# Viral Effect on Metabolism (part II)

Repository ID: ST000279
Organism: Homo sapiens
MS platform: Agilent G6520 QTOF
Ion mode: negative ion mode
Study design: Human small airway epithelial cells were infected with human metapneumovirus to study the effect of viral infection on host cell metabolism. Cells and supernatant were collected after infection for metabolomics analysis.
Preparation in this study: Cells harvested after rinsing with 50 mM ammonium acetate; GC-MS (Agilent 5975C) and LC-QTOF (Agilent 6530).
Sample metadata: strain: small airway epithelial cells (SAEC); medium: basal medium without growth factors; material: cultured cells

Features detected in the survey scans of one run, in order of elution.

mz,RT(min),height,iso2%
257.053,2.22,8.3e2,-
272.998,2.22,8.2e2,-
332.994,2.22,8.1e2,-
334.143,2.22,8.0e2,-
267.032,2.24,1.3e3,-
137.936,2.24,1.2e3,-
275.003,2.24,9.5e2,-
476.916,2.24,8.9e2,-
767.009,2.24,7.8e2,-
263.046,2.26,1.7e3,-
234.048,2.26,1.5e3,-
241.076,2.26,1.3e3,-
307.011,2.26,1.2e3,-
299.057,2.26,1.1e3,-
472.931,2.26,9.8e2,-
311.023,2.26,9.7e2,-
351.304,2.26,8.8e2,-
176.929,2.27,1.7e3,-
324.290,2.27,1.7e3,-
134.973,2.27,1.7e3,-
205.053,2.27,1.6e3,-
210.915,2.27,1.4e3,-
474.927,2.27,8.4e2,-
196.995,2.29,1.6e3,-
254.906,2.29,1.6e3,-
370.989,2.29,8.2e2,-
783.005,2.31,1.6e3,-
135.047,2.31,1.4e3,-
365.109,2.31,1.4e3,-
187.973,2.31,1.3e3,-
220.065,2.31,1.2e3,-
254.024,2.31,8.9e2,-
508.887,2.31,8.6e2,-
138.019,2.32,1.4e3,-
402.308,2.32,1.1e3,-
110.992,2.32,1.1e3,-
150.067,2.32,9.0e2,-
807.990,2.32,8.9e2,-
233.924,2.32,8.9e2,-
213.184,2.34,1.0e3,-
158.126,2.34,9.6e2,-
388.821,2.34,8.7e2,-
432.958,2.34,8.2e2,-
237.093,2.36,1.5e3,-
605.997,2.36,1.4e3,-
165.034,2.36,1.4e3,-
270.880,2.36,1.2e3,-
293.179,2.36,1.2e3,-
868.003,2.36,9.1e2,-
129.054,2.36,9.0e2,-
155.061,2.36,9.0e2,-
333.001,2.36,7.8e2,-
476.921,2.36,7.7e2,-
1031.981,2.37,1.4e3,-
395.386,2.37,9.0e2,-
392.959,2.37,8.5e2,-
390.822,2.37,7.9e2,-
340.203,2.37,7.6e2,-
237.089,2.39,1.4e3,-
840.006,2.39,1.3e3,-
242.216,2.39,1.3e3,-
345.011,2.39,1.3e3,-
994.032,2.39,1.3e3,-
217.002,2.39,1.3e3,-
323.219,2.39,1.1e3,-
348.983,2.39,7.8e2,-
693.971,2.41,1.5e3,-
1010.023,2.41,1.4e3,-
1008.034,2.41,1.4e3,-
275.103,2.41,1.1e3,-
491.944,2.41,1.0e3,-
370.866,2.41,1.0e3,-
581.957,2.41,9.3e2,-
827.985,2.41,8.6e2,-
356.330,2.41,8.0e2,-
293.889,2.41,7.8e2,-
390.968,2.42,1.6e3,-
267.231,2.42,1.6e3,-
691.975,2.42,1.4e3,-
185.154,2.42,1.2e3,-
855.978,2.42,1.2e3,-
1032.984,2.42,1.1e3,-
274.880,2.42,1.0e3,-
1022.054,2.42,8.4e2,-
239.199,2.42,8.4e2,-
115.040,2.42,8.2e2,-
207.010,2.42,8.2e2,-
962.998,2.42,7.8e2,-
114.932,2.42,7.8e2,-
163.064,2.44,7.6e2,-
165.028,2.46,1.2e3,-
341.107,2.46,1.2e3,-
315.252,2.46,1.2e3,-
350.861,2.46,8.3e2,-
264.159,2.47,1.2e3,-
212.074,2.47,1.1e3,-
390.254,2.47,9.6e2,-
134.894,2.49,1.3e3,-
581.366,2.49,1.3e3,-
780.952,2.49,1.1e3,-
